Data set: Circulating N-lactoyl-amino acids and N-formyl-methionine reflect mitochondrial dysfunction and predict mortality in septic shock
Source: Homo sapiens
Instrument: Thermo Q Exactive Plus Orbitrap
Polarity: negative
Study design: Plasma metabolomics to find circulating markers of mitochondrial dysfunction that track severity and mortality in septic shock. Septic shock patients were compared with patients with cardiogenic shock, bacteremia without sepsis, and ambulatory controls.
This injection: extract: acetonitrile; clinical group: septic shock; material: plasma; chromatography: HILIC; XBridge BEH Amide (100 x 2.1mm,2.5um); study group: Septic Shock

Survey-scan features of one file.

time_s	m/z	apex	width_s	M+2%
336	266.055	1.8e5	8	-
336	557.148	7.3e4	10	-
336	328.127	5.8e4	7	-
337	157.057	8.0e5	7	-
337	490.857	6.0e5	17	-
337	397.078	3.1e5	6	-
337	190.011	2.3e5	7	-
337	311.098	2.1e5	7	-
337	263.017	1.5e5	5	-
337	644.800	9.3e4	17	-
337	233.007	9.2e4	5	-
337	188.005	7.5e4	6	-
337	141.019	7.1e4	12	-
337	144.067	6.7e4	9	-
338	245.055	1.1e6	6	-
338	411.982	5.2e5	5	-
338	296.901	4.6e5	19	-
338	509.959	2.2e5	5	-
338	215.093	1.9e5	7	-
338	95.014	1.4e5	7	-
338	244.113	1.2e5	19	-
338	221.031	9.4e4	9	-
338	182.075	8.9e4	7	-
338	271.071	8.3e4	5	-
339	248.065	1.3e6	6	-
339	119.017	9.7e5	6	-
339	72.009	6.1e5	3	-
339	191.056	5.3e5	8	-
339	327.153	5.3e5	6	-
339	173.093	4.8e5	6	-
339	396.158	4.7e5	10	-
339	179.038	4.5e5	6	-
339	314.005	4.3e5	5	-
339	209.067	3.4e5	6	-
339	237.062	3.0e5	5	-
339	83.014	2.9e5	6	-
339	351.961	2.9e5	6	-
339	97.030	2.8e5	6	-
339	199.013	2.5e5	5	-
339	159.066	2.3e5	7	-
339	202.012	2.0e5	5	-
339	222.070	1.9e5	5	-
339	203.056	1.9e5	5	-
339	265.074	1.6e5	6	-
339	425.130	1.4e5	5	-
339	151.061	1.3e5	12	-
339	394.955	1.1e5	5	-
339	267.091	8.8e4	8	-
339	97.965	7.4e4	19	-
339	223.138	7.3e4	5	-
339	171.103	7.1e4	5	-
339	292.044	5.5e4	5	-
341	358.136	1.2e6	6	-
341	246.039	7.8e5	7	-
341	252.893	4.6e5	8	-
341	182.970	4.0e5	5	-
341	199.001	3.4e5	6	-
341	220.119	3.4e5	5	-
341	253.984	3.2e5	6	-
341	350.870	2.8e5	8	-
341	212.160	2.4e5	6	-
341	99.009	2.1e5	8	-
341	146.082	1.9e5	6	-
341	280.947	1.9e5	5	-
341	91.030	1.8e5	28	-
341	196.926	1.8e5	9	-
341	296.882	1.3e5	7	-
341	337.095	1.3e5	4	-
341	394.859	1.1e5	8	-
341	181.061	9.6e4	6	-
341	254.891	9.4e4	9	-
341	227.104	8.7e4	8	-
341	546.824	7.6e4	6	-
341	352.868	7.4e4	7	-
341	197.022	6.7e4	5	-
341	113.036	5.5e4	9	-
341	492.837	5.4e4	6	-
342	145.014	1.2e6	7	-
342	103.040	1.0e6	17	-
342	155.046	6.9e5	6	-
342	156.007	6.4e5	6	-
342	218.007	5.8e5	5	-
342	193.035	5.1e5	5	-
342	174.017	5.1e5	5	-
342	116.960	3.4e5	7	-
342	236.861	3.1e5	6	-
342	262.130	2.6e5	6	-
342	129.019	2.3e5	8	-
342	160.949	2.2e5	6	-
342	300.130	1.8e5	5	-
342	334.839	1.5e5	4	-
342	303.131	1.2e5	5	-
342	191.020	1.2e5	7	-
342	109.041	1.1e5	14	-
342	92.026	7.3e4	7	-
343	101.061	8.7e5	28	-
343	105.019	1.5e5	7	-
343	99.045	1.2e5	7	-
343	118.092	9.7e4	6	-
344	367.105	1.3e6	5	-
344	336.971	8.5e5	6	-
344	173.045	8.1e5	3	-
344	196.983	8.0e5	3	-
344	172.002	6.2e5	5	-
344	174.008	5.4e5	5	-
344	233.087	4.7e5	6	-
344	157.050	4.2e5	5	-
344	114.018	4.0e5	5	-
344	294.960	3.7e5	6	-
344	116.024	3.6e5	7	-
344	259.091	3.4e5	4	-
344	100.986	2.3e5	5	-
344	187.061	2.1e5	10	-
344	111.009	9.9e4	8	-
345	170.044	9.5e5	5	-
345	173.053	8.9e5	7	-
345	418.974	6.5e5	5	-
345	282.057	6.2e5	5	-
345	442.993	6.1e5	9	-
345	364.060	5.3e5	6	-
345	257.064	5.1e5	5	-
345	426.961	3.4e5	3	-
345	278.024	2.8e5	5	-
345	198.027	2.6e5	5	-
345	311.098	1.7e5	3	-
346	484.040	1.3e6	6	-
346	171.028	1.1e6	28	-
346	116.972	8.4e5	18	-
346	566.043	7.9e5	5	-
346	568.050	7.6e5	5	-
346	590.967	5.4e5	8	-
346	648.047	5.1e5	7	-
346	508.964	4.7e5	7	-
346	524.996	3.8e5	7	-
346	754.973	3.6e5	10	-
346	446.063	3.1e5	5	-
346	746.986	2.9e5	7	-
346	836.977	2.5e5	6	-
348	731.013	7.7e5	7	-
348	650.053	4.5e5	5	-
348	664.983	3.1e5	8	-
348	145.050	3.0e5	8	-
348	732.056	2.0e5	5	-
348	153.017	2.0e5	5	-
348	676.964	1.7e5	5	-
348	143.071	1.6e5	8	-
348	114.020	1.3e5	8	-
349	813.015	3.4e5	10	-
349	727.019	2.9e5	6	-
349	308.099	2.5e5	5	-
349	280.979	2.3e5	30	-
349	918.979	1.9e5	5	-
350	615.995	9.1e5	7	-
350	455.014	8.5e5	18	-
350	209.004	8.4e5	33	-
350	127.997	8.2e5	32	-
350	452.014	8.0e5	17	-
350	241.093	7.9e5	5	-
350	985.009	7.3e5	8	-
350	70.340	6.0e5	17	-
350	709.979	6.0e5	7	-
350	961.047	5.7e5	14	-
350	780.000	5.2e5	5	-
350	832.984	5.1e5	7	-
350	537.016	4.4e5	18	-
350	850.023	4.2e5	8	-
350	862.003	4.1e5	7	-
350	386.776	3.6e5	13	-
350	79.451	3.5e5	7	-
350	76.257	3.1e5	21	-
350	118.970	2.9e5	17	-
350	185.043	2.3e5	17	-
350	717.966	2.1e5	8	-
350	96.759	2.0e5	21	-
350	215.010	1.6e5	13	-
350	417.036	1.4e5	9	-
350	70.339	1.4e5	11	-
350	117.259	1.4e5	15	-
350	73.002	9.3e4	5	-
351	697.998	8.2e5	7	-
351	117.019	6.1e5	6	-
351	565.136	4.5e5	6	-
351	657.499	4.2e5	13	-
351	534.017	3.8e5	17	-
351	791.982	3.8e5	7	-
351	505.115	3.7e5	5	-
351	768.020	3.7e5	5	-
351	121.044	3.1e5	5	-
351	113.993	2.8e5	33	-
351	533.992	2.8e5	10	-
351	873.984	2.8e5	5	-
351	97.027	2.7e5	29	-
351	739.501	2.5e5	5	-
351	838.043	2.2e5	8	-
351	669.479	2.1e5	6	-
351	996.985	1.4e5	9	-
351	70.451	1.0e5	16	-
352	82.003	9.4e5	33	-
352	751.481	2.0e5	17	-
352	809.023	2.0e5	15	-
